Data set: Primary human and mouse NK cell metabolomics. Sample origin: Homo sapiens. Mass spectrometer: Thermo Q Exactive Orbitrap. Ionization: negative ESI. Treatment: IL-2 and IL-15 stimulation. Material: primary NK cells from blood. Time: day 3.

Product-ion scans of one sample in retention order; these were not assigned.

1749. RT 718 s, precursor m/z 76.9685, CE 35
59.966	8
76.968	999

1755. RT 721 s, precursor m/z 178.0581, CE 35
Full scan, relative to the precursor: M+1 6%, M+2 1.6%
60.948	124
71.012	167
73.028	121
85.028	139
87.007	922
90.922	397
99.007	308
101.023	165
108.932	257
117.018	244
125.022	136
156.919	182
161.044	999

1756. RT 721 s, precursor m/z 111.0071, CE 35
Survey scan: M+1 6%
57.033	128
61.024	127
68.994	999
70.032	113
85.027	167

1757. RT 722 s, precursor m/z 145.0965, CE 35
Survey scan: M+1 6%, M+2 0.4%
83.049	5
101.059	9
127.049	9
145.096	999

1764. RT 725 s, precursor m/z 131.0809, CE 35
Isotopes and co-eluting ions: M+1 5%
83.060	15
85.075	5
113.070	7
114.055	5
131.081	999

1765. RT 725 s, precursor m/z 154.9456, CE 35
84.993	8
93.932	7
101.140	9
103.073	8
111.007	10
119.018	8
136.935	20
154.946	999

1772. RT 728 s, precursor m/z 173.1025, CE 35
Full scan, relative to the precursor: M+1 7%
114.054	17
131.081	999
154.946	17
156.076	31
173.103	53

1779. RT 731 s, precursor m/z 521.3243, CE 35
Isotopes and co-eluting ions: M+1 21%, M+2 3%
131.081	274
156.076	29
173.103	999

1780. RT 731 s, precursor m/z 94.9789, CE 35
76.968	999
94.979	463

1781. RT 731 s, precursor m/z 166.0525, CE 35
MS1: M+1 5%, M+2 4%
79.956	367
80.964	24
166.053	999

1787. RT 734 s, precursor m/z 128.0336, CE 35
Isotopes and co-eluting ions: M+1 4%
59.052	17
69.092	17
79.956	29
82.028	36
128.034	999

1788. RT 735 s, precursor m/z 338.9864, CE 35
78.957	359
87.865	123
96.968	999
158.924	144
241.009	149

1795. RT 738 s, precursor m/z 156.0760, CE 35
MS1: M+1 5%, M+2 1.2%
92.049	44
110.071	42
112.086	107
114.054	870
122.084	31
156.076	999

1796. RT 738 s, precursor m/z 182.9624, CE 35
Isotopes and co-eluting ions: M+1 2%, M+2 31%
56.608	61
57.408	60
66.287	55
75.382	63
112.960	999
112.984	70
120.100	63
162.324	98

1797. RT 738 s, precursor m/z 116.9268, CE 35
73.028	32
90.970	5
99.924	192
116.927	999

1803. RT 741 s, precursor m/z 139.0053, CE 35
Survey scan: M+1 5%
73.028	680
78.957	999
87.312	233
90.800	269
91.170	227
102.729	227
112.643	219
113.933	458
121.445	299

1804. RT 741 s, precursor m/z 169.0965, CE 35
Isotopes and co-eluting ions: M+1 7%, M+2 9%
61.984	27
71.012	66
122.834	30
125.008	31
125.096	36
126.987	98
161.799	31
169.097	999

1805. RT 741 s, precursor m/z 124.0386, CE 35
57.737	761
64.540	719
66.089	862
69.033	999

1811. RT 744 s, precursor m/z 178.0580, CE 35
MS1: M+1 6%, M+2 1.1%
65.034	135
85.028	293
87.007	999
90.922	235
99.007	257
117.018	189
122.966	210
154.011	156
156.919	283
161.044	882

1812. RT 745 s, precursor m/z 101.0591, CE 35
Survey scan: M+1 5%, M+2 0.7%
56.994	25
59.012	20
60.991	26
71.012	39
74.992	128
101.059	999

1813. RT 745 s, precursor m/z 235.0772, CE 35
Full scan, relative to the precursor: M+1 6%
55.043	21
60.048	18
72.008	25
90.005	32
103.908	20
144.046	26
148.981	49
156.893	32
159.994	22
167.079	27
171.934	23
177.090	117
178.058	999
187.056	55
193.069	181
195.085	290
207.069	31
215.050	27
216.911	50
217.086	33
218.094	63
220.035	24
220.146	160
233.062	96
235.079	29

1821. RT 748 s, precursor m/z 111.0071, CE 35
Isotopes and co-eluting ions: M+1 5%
63.688	152
68.994	999
69.488	148
70.007	175
78.221	150
80.664	172
106.865	160

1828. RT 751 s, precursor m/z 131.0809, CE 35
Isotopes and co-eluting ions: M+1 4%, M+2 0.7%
83.098	8
85.028	19
87.044	27
131.081	999

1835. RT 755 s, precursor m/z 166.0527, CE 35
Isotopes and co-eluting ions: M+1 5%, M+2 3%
79.956	359
80.964	24
166.053	999

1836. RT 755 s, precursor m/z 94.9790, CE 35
76.968	999
94.979	467

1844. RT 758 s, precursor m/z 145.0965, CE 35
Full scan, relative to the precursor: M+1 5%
68.083	10
72.995	10
74.888	11
84.044	16
93.921	10
100.924	22
101.059	30
125.034	15
127.050	47
128.034	16
145.096	999

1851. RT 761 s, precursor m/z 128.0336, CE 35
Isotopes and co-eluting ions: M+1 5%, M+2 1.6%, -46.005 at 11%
79.956	50
79.960	19
82.028	63
128.034	999

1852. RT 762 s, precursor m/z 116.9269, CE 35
73.028	16
90.969	9
99.924	218
116.927	999

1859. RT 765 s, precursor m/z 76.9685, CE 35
58.970	7
59.966	6
76.968	999

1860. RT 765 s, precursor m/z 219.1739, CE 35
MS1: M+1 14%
51.929	6
73.978	8
78.957	8
94.083	8
112.147	8
187.823	9
219.174	999
